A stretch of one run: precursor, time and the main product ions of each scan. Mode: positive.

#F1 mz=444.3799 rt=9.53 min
over 70%: 59.063 / 444.381. 10 to 30%: 185.112 / 233.156 / 250.182 / 297.150 / 324.208 / 364.339 / 384.212 / 409.277 / 427.296 / 427.315 / 427.345 / 427.385. up to 10%: 57.077 / 217.014 / 399.256.

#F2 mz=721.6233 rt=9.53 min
over 70%: 721.623. 10 to 30%: 59.063. up to 10%: 184.071 / 185.074 / 439.379 / 580.540 / 661.508 / 686.701.

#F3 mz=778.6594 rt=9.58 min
over 70%: 743.620 / 778.660. 10 to 30%: 221.049 / 237.040 / 473.334 / 491.341 / 725.607 / 761.632. up to 10%: 209.012 / 253.034 / 461.287 / 481.411 / 489.318 / 576.508 / 577.508 / 731.580 / 760.664 / 760.740.

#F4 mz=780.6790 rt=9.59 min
over 70%: 780.680. 30 to 70%: 721.481 / 745.625. 10 to 30%: 575.506 / 597.481. up to 10%: 59.063 / 184.073 / 222.043 / 223.047 / 465.235 / 474.327 / 475.343 / 493.349 / 597.503 / 715.571 / 733.593 / 763.643 / 778.048.

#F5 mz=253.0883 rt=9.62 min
over 70%: 116.969 / 195.036. 30 to 70%: 59.063. 10 to 30%: 253.090. up to 10%: 88.938 / 114.954 / 134.980 / 152.989.

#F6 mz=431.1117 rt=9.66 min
over 70%: 237.083. 30 to 70%: 195.037. 10 to 30%: 116.968. up to 10%: 134.979 / 152.986 / 177.020.

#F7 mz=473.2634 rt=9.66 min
over 70%: 195.036. 30 to 70%: 237.085 / 279.093 / 473.269. 10 to 30%: 59.063 / 116.969. up to 10%: 134.974 / 201.055 / 279.156 / 412.949.

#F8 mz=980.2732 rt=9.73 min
over 70%: 980.274. 10 to 30%: 503.108 / 786.610. up to 10%: 184.076 / 207.034 / 221.087 / 281.053 / 299.055 / 341.021 / 355.071 / 359.035 / 415.041 / 429.081 / 429.098 / 489.048 / 786.580 / 821.675 / 926.791.

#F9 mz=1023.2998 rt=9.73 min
over 70%: 1023.306. 10 to 30%: 1004.868. up to 10%: 59.064 / 195.036 / 196.031 / 829.557 / 903.519.

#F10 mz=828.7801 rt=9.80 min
over 70%: 810.762. 30 to 70%: 573.487. 10 to 30%: 264.269 / 530.529 / 531.441 / 546.522 / 548.538 / 561.485 / 575.510 / 645.476 / 811.678. up to 10%: 184.072 / 262.254 / 509.465 / 544.501 / 557.448 / 599.509 / 769.479.

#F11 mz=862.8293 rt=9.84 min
over 70%: 603.534 / 862.832. 30 to 70%: 575.503. 10 to 30%: 573.479 / 844.805. up to 10%: 59.063 / 195.036 / 547.473 / 549.483 / 550.482 / 551.491 / 563.465 / 577.514 / 577.532 / 601.521 / 827.762 / 827.799 / 845.717.

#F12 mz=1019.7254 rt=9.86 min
over 70%: 195.036 / 1019.730. up to 10%: 116.968 / 134.977 / 195.063 / 197.923 / 674.535 / 825.650 / 825.693 / 874.699 / 901.708 / 956.207.

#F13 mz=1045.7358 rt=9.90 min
over 70%: 195.035 / 1045.735. up to 10%: 116.969 / 862.798 / 895.738 / 899.700.

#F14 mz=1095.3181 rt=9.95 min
over 70%: 1095.322. 10 to 30%: 195.036 / 901.714. up to 10%: 59.062 / 823.651 / 849.687 / 900.686 / 900.731 / 1029.827.

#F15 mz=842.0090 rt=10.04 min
over 70%: 544.545. 30 to 70%: 184.070 / 542.528 / 567.491 / 575.506 / 576.504 / 577.504 / 629.996 / 783.591 / 824.011. 10 to 30%: 265.264 / 550.486 / 575.479 / 629.000 / 743.014 / 783.555 / 824.740 / 824.802.

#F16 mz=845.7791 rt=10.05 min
over 70%: 548.477 / 574.492. 30 to 70%: 546.461 / 547.474 / 549.489 / 550.493 / 572.478 / 573.489 / 600.509 / 828.718. 10 to 30%: 545.458 / 571.474 / 575.505 / 576.508 / 599.505 / 602.523 / 810.706. up to 10%: 601.519.

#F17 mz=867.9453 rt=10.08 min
over 70%: 535.478 / 561.487. 30 to 70%: 563.793 / 564.794 / 573.497 / 579.532 / 611.885 / 612.888 / 850.758. 10 to 30%: 533.442 / 547.484 / 565.804 / 573.481 / 575.511 / 577.501 / 578.516 / 580.518 / 809.576.

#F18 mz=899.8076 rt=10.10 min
over 70%: 600.504 / 601.512 / 602.516 / 882.753. 30 to 70%: 599.498 / 603.525 / 604.528. 10 to 30%: 598.490. up to 10%: 59.063 / 262.224 / 263.236 / 552.506 / 597.489 / 864.740 / 881.751 / 896.891.

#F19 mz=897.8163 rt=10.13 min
over 70%: 598.491 / 600.505 / 602.521 / 880.745. 30 to 70%: 597.487 / 599.503 / 601.519. 10 to 30%: 862.734. up to 10%: 261.221 / 263.237 / 337.273 / 574.490 / 575.502 / 576.504 / 604.537 / 624.506 / 626.521 / 894.885.

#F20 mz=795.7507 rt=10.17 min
over 70%: 522.461 / 550.491. 30 to 70%: 495.442 / 496.444 / 521.455 / 523.470 / 524.475 / 549.487 / 578.523. 10 to 30%: 552.507 / 577.518. up to 10%: 494.425 / 536.469 / 537.487 / 538.487 / 551.502 / 606.542 / 778.699.

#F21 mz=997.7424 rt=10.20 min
over 70%: 195.036 / 997.747. up to 10%: 116.969 / 152.990 / 576.494 / 601.539 / 623.485 / 650.524 / 651.523 / 652.539 / 698.519 / 847.744 / 851.715 / 852.701 / 853.699 / 877.719 / 937.755 / 980.790.

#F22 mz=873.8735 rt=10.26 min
over 70%: 575.502 / 576.505 / 600.506 / 856.747. 30 to 70%: 573.488 / 574.491 / 578.522 / 599.503 / 601.520 / 602.522. 10 to 30%: 263.238 / 577.519 / 838.739. up to 10%: 261.222 / 264.241 / 313.275 / 604.538 / 870.967.

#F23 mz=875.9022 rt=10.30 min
over 70%: 576.506 / 577.512 / 578.515. 30 to 70%: 575.497 / 600.508 / 601.512 / 602.517 / 858.756. 10 to 30%: 574.492 / 579.525 / 580.529 / 603.526 / 604.530. up to 10%: 263.234 / 573.488 / 599.503 / 840.741 / 872.974.

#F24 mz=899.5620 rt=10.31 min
over 70%: 599.504 / 600.507 / 601.519 / 602.522 / 882.763. 30 to 70%: 604.539. 10 to 30%: 603.537 / 864.754. up to 10%: 261.222 / 263.238 / 339.291 / 575.504 / 576.508 / 625.519 / 626.524 / 628.537 / 881.758 / 896.896.

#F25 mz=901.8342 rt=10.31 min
over 70%: 601.513 / 602.519 / 603.527 / 604.531 / 884.771. 30 to 70%: 600.507. 10 to 30%: 599.503 / 605.540 / 606.544. up to 10%: 59.063 / 576.509 / 577.512 / 597.865 / 613.894 / 627.527 / 628.533 / 866.762 / 898.898.

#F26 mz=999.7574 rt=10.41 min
over 70%: 195.036 / 999.760. 10 to 30%: 939.757 / 982.728. up to 10%: 116.969 / 143.118 / 576.505 / 577.506 / 577.534 / 601.501 / 601.531 / 849.766 / 854.737 / 879.748 / 918.282 / 939.715 / 982.685 / 982.930.

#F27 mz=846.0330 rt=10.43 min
over 70%: 369.354 / 546.562 / 549.490. 30 to 70%: 547.479 / 573.470 / 574.497 / 575.509 / 828.789 / 828.819. 10 to 30%: 184.070 / 573.501 / 601.512 / 601.537 / 828.862. up to 10%: 548.570 / 572.476 / 787.611 / 787.646.

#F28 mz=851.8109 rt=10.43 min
over 70%: 577.511 / 578.516. 30 to 70%: 551.497 / 552.502 / 553.511 / 576.509 / 579.526. 10 to 30%: 550.493 / 554.514 / 575.504 / 580.530. up to 10%: 549.487 / 604.539 / 605.545 / 606.545 / 816.743 / 834.754 / 849.047.

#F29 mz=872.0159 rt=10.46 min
over 70%: 572.583 / 575.509. 30 to 70%: 551.506 / 573.479 / 574.516 / 574.582 / 598.605 / 854.721. 10 to 30%: 572.562 / 576.493 / 576.512 / 599.498 / 599.531 / 600.621 / 601.523 / 854.828 / 854.853 / 855.721.

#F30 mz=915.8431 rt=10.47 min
over 70%: 611.882 / 612.888. 30 to 70%: 59.064 / 613.893. 10 to 30%: 610.875. up to 10%: 599.502 / 601.517 / 603.534 / 609.870 / 614.898 / 627.539 / 883.770 / 897.880 / 912.863.

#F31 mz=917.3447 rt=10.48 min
over 70%: 612.886 / 613.893 / 917.346. 10 to 30%: 611.882. up to 10%: 610.904 / 614.897 / 914.403.

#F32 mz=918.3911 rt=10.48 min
over 70%: 613.892. 10 to 30%: 612.888 / 614.900. up to 10%: 611.889 / 615.901 / 915.406.

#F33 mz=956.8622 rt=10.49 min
over 70%: 956.866. up to 10%: 59.063 / 100.113 / 576.507 / 578.526 / 601.521 / 603.541 / 939.803 / 939.914 / 953.828.

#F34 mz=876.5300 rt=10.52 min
over 70%: 576.508 / 577.512 / 578.522 / 579.526 / 602.523 / 603.527. 30 to 70%: 575.503. 10 to 30%: 601.520 / 604.538 / 605.541 / 859.767. up to 10%: 263.237 / 264.240 / 265.251 / 574.491 / 841.757 / 858.763 / 873.978.

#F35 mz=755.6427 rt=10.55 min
over 70%: 755.647. 10 to 30%: 59.063 / 369.351. up to 10%: 135.121 / 137.139 / 187.154 / 203.175 / 205.193 / 243.202 / 247.238 / 257.232 / 287.275 / 313.293 / 670.545.

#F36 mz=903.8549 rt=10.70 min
over 70%: 604.539. 30 to 70%: 602.526 / 603.537 / 606.556. 10 to 30%: 601.522 / 605.554 / 886.797. up to 10%: 263.238 / 265.254 / 339.292 / 575.507 / 576.510 / 577.519 / 578.523 / 629.554 / 630.557 / 868.785 / 900.919.

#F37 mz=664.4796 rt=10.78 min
over 70%: 369.349. 10 to 30%: 611.402 / 647.527. up to 10%: 161.134 / 298.205 / 367.338 / 518.325 / 544.166 / 552.332 / 552.351 / 584.478 / 584.493 / 608.406 / 629.534 / 646.650 / 647.216 / 647.494 / 647.670.

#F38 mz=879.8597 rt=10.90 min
over 70%: 578.523 / 580.538 / 606.555. 30 to 70%: 577.520 / 579.535 / 605.551. up to 10%: 265.253 / 551.504 / 552.508 / 608.571 / 862.793 / 877.001.

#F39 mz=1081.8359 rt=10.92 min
over 70%: 195.035 / 1081.837. 10 to 30%: 887.748. up to 10%: 116.968 / 184.074 / 232.990 / 579.519 / 579.543 / 866.846 / 867.838 / 871.768 / 1021.776 / 1064.021 / 1064.964 / 1064.986.

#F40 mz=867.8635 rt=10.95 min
over 70%: 579.535 / 580.538. up to 10%: 253.254 / 578.681 / 865.034.

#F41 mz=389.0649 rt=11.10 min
over 70%: 195.036. 10 to 30%: 116.968 / 371.056. up to 10%: 134.978 / 152.988 / 329.005 / 389.066.

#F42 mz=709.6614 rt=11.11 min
over 70%: 709.655. 30 to 70%: 59.062. up to 10%: 195.038 / 237.083 / 656.417 / 691.741.

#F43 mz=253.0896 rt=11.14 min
over 70%: 195.036. 30 to 70%: 59.063 / 116.968. 10 to 30%: 253.089. up to 10%: 88.937 / 114.953 / 134.979 / 152.989.

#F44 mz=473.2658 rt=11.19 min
over 70%: 195.036 / 237.083 / 473.264. 10 to 30%: 59.062 / 116.968 / 279.096. up to 10%: 134.979 / 152.990 / 177.028 / 197.199 / 348.969 / 378.915 / 413.159 / 413.254 / 413.340 / 456.264.

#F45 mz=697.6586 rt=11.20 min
over 70%: 397.384 / 398.388 / 697.667. 30 to 70%: 59.063. 10 to 30%: 369.349 / 600.479 / 637.262. up to 10%: 109.025 / 203.177 / 217.020 / 354.207 / 371.363 / 372.366 / 382.205 / 582.526 / 680.432.

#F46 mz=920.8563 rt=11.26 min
over 70%: 920.858. 10 to 30%: 647.593 / 649.613. up to 10%: 507.440 / 521.448 / 535.468 / 549.492 / 577.518 / 605.538 / 619.557 / 621.583 / 633.577 / 661.606 / 661.630 / 663.625 / 675.633 / 677.641 / 917.944.

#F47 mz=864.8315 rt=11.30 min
over 70%: 565.559 / 591.568. 10 to 30%: 563.534 / 577.516 / 593.579 / 806.554 / 806.580 / 847.814. up to 10%: 184.073 / 549.481 / 563.508 / 577.547 / 593.602 / 605.556 / 619.556 / 782.542 / 847.729 / 847.774.

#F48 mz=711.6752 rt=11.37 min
over 70%: 711.672. 10 to 30%: 59.064 / 676.438. up to 10%: 195.034 / 217.020 / 326.225 / 411.038 / 411.050 / 411.072 / 517.488 / 614.471 / 640.441 / 651.282 / 676.470 / 693.648 / 693.685 / 694.295 / 694.457.

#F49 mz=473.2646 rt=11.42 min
over 70%: 195.036 / 237.083 / 473.265. 10 to 30%: 59.063 / 116.968 / 279.093. up to 10%: 134.980 / 152.986 / 201.050 / 217.013 / 279.027 / 388.208 / 412.955 / 413.049 / 413.126 / 413.258 / 413.319 / 455.338.

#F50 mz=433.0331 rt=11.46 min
over 70%: 239.090. 30 to 70%: 195.036 / 217.019 / 239.000 / 416.216. 10 to 30%: 119.085 / 120.089 / 237.083 / 238.087 / 433.029. up to 10%: 116.968 / 135.081 / 196.038 / 197.041 / 282.149 / 314.990 / 319.290 / 416.261.

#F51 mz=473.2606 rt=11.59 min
over 70%: 195.036 / 237.084. 30 to 70%: 473.267. 10 to 30%: 59.062 / 116.969 / 279.093. up to 10%: 134.980 / 152.989 / 217.021 / 295.197 / 308.959 / 309.002 / 355.152 / 388.208 / 412.962 / 413.270 / 413.336 / 456.199.

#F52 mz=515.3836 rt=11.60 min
over 70%: 515.386. 30 to 70%: 237.084 / 455.012. 10 to 30%: 59.063 / 195.035 / 217.018 / 239.002 / 321.242 / 454.981 / 455.075 / 455.224 / 498.460. up to 10%: 116.966 / 321.181 / 437.229 / 454.956 / 455.134 / 457.108.

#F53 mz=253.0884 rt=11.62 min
over 70%: 195.036. 30 to 70%: 59.063 / 116.968. 10 to 30%: 253.089. up to 10%: 88.937 / 114.953 / 134.979 / 152.988.

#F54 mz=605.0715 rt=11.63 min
over 70%: 217.018 / 411.047. 10 to 30%: 605.076. up to 10%: 217.103 / 409.742.

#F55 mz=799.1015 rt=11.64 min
over 70%: 411.046. 30 to 70%: 217.018. 10 to 30%: 605.073 / 799.105. up to 10%: 393.043 / 409.721 / 587.064 / 781.755.

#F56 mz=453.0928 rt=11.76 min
over 70%: 259.066. 30 to 70%: 217.018 / 453.094. up to 10%: 332.963 / 371.172 / 374.900 / 390.228 / 392.984 / 436.362.

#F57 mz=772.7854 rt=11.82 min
over 70%: 755.765 / 772.791. 30 to 70%: 475.525. up to 10%: 97.102 / 111.117 / 125.133 / 153.164 / 184.074 / 279.233 / 298.275 / 489.467 / 492.552 / 517.495 / 531.517 / 545.532 / 571.624 / 585.636 / 643.640.

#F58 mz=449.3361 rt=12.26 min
over 70%: 449.342. 30 to 70%: 59.062 / 195.036. up to 10%: 116.970 / 196.039 / 197.041 / 217.019 / 232.991 / 239.002 / 254.096 / 254.978 / 255.091 / 255.121 / 387.088 / 389.092 / 389.215 / 414.339 / 431.270.

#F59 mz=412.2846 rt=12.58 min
over 70%: 217.018 / 218.021. 30 to 70%: 395.264. 10 to 30%: 195.036 / 232.983 / 293.005 / 310.977. up to 10%: 59.052 / 87.045 / 100.112 / 117.090 / 175.131 / 196.041 / 203.127 / 250.993 / 311.012 / 352.043 / 371.160.

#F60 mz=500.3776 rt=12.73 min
over 70%: 500.380. 30 to 70%: 483.357. 10 to 30%: 483.441. up to 10%: 57.036 / 59.051 / 115.076 / 117.091 / 175.133 / 195.035 / 233.172 / 291.224 / 306.129 / 374.968 / 440.166 / 465.214 / 465.292.

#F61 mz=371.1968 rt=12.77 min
over 70%: 195.036. 30 to 70%: 116.968. 10 to 30%: 59.063 / 310.995 / 329.008. up to 10%: 118.984 / 129.055 / 134.979 / 159.017 / 184.856 / 232.983 / 259.196 / 268.263 / 268.949 / 269.977 / 353.043 / 354.220 / 354.371.

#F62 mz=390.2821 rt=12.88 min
over 70%: 195.036 / 196.040. 30 to 70%: 116.968 / 372.058. 10 to 30%: 117.972 / 354.265. up to 10%: 134.978 / 135.982 / 152.989 / 263.237 / 279.233 / 329.961 / 330.012 / 336.252 / 349.062 / 355.286 / 372.272 / 373.311.

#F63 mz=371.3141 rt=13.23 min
over 70%: 195.036. 30 to 70%: 116.969. 10 to 30%: 59.063 / 310.995 / 329.007. up to 10%: 129.055 / 134.979 / 147.066 / 159.016 / 184.855 / 192.897 / 232.983 / 268.263 / 268.949 / 293.010 / 295.001 / 353.043 / 354.375.

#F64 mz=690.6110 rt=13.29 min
over 70%: 369.352. 30 to 70%: 690.618. up to 10%: 147.117 / 161.131 / 175.147 / 203.182 / 233.225 / 238.998 / 243.208 / 247.239 / 655.406.

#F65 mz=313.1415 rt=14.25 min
over 70%: 91.055 / 149.023. 30 to 70%: 313.144. 10 to 30%: 105.029 / 205.087 / 226.989 / 269.036 / 296.195. up to 10%: 59.064 / 62.985 / 65.042 / 144.983 / 187.031 / 210.865 / 222.129 / 239.073 / 295.189 / 295.224.

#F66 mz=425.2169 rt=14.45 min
over 70%: 425.215. 30 to 70%: 239.000. 10 to 30%: 278.993 / 321.001 / 321.039 / 365.193. up to 10%: 59.062 / 105.030 / 149.020 / 195.030 / 217.017 / 231.095 / 261.013 / 262.998 / 281.140 / 362.195 / 365.025 / 408.341.

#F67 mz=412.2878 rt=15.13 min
over 70%: 217.018 / 218.021. 30 to 70%: 395.264. 10 to 30%: 232.984 / 293.003 / 310.977. up to 10%: 59.052 / 59.062 / 87.046 / 117.091 / 175.132 / 195.037 / 196.038 / 250.993 / 311.013 / 334.959 / 352.040 / 371.163.

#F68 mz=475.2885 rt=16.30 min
over 70%: 475.290. 30 to 70%: 440.327. 10 to 30%: 195.034 / 239.091 / 259.066 / 332.960 / 363.172 / 414.960. up to 10%: 217.017 / 239.002 / 251.043 / 295.192 / 307.109 / 355.241 / 390.220 / 390.240 / 415.174 / 419.241.

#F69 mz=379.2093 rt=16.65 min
over 70%: 326.233 / 362.254. 30 to 70%: 217.018. 10 to 30%: 233.191 / 251.200 / 308.223 / 344.243. up to 10%: 76.041 / 95.087 / 109.102 / 121.101 / 135.117 / 214.952 / 215.180 / 269.213 / 275.071 / 280.228 / 318.969.

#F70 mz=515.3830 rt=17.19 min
over 70%: 455.010 / 515.385. 30 to 70%: 237.084. 10 to 30%: 59.063 / 195.037 / 217.019 / 239.002 / 455.096. up to 10%: 116.971 / 239.087 / 263.052 / 321.186 / 321.243 / 345.052 / 455.224 / 457.092 / 457.107 / 498.468.

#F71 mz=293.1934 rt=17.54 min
over 70%: 232.983. 30 to 70%: 146.873 / 148.888 / 235.068. 10 to 30%: 193.019 / 250.995. up to 10%: 59.064 / 91.058 / 98.979 / 101.060 / 128.954 / 135.002 / 149.023 / 150.008 / 156.999 / 172.986 / 233.004 / 233.075.

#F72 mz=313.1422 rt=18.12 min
over 70%: 91.055 / 149.023. 10 to 30%: 118.085 / 119.091 / 205.085 / 313.143. up to 10%: 59.063 / 65.040 / 296.186 / 296.229.

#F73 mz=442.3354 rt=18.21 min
over 70%: 442.340. 30 to 70%: 425.311. 10 to 30%: 117.093 / 233.173. up to 10%: 59.052 / 59.059 / 59.066 / 115.079 / 157.127 / 175.135 / 195.028 / 251.187 / 291.217 / 383.337 / 425.263 / 425.290.

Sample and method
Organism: Homo sapiens
Treatment: aromatase inhibitor therapy
Time: 3 months
Method: positive mode
Clinical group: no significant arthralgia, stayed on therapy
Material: serum
Data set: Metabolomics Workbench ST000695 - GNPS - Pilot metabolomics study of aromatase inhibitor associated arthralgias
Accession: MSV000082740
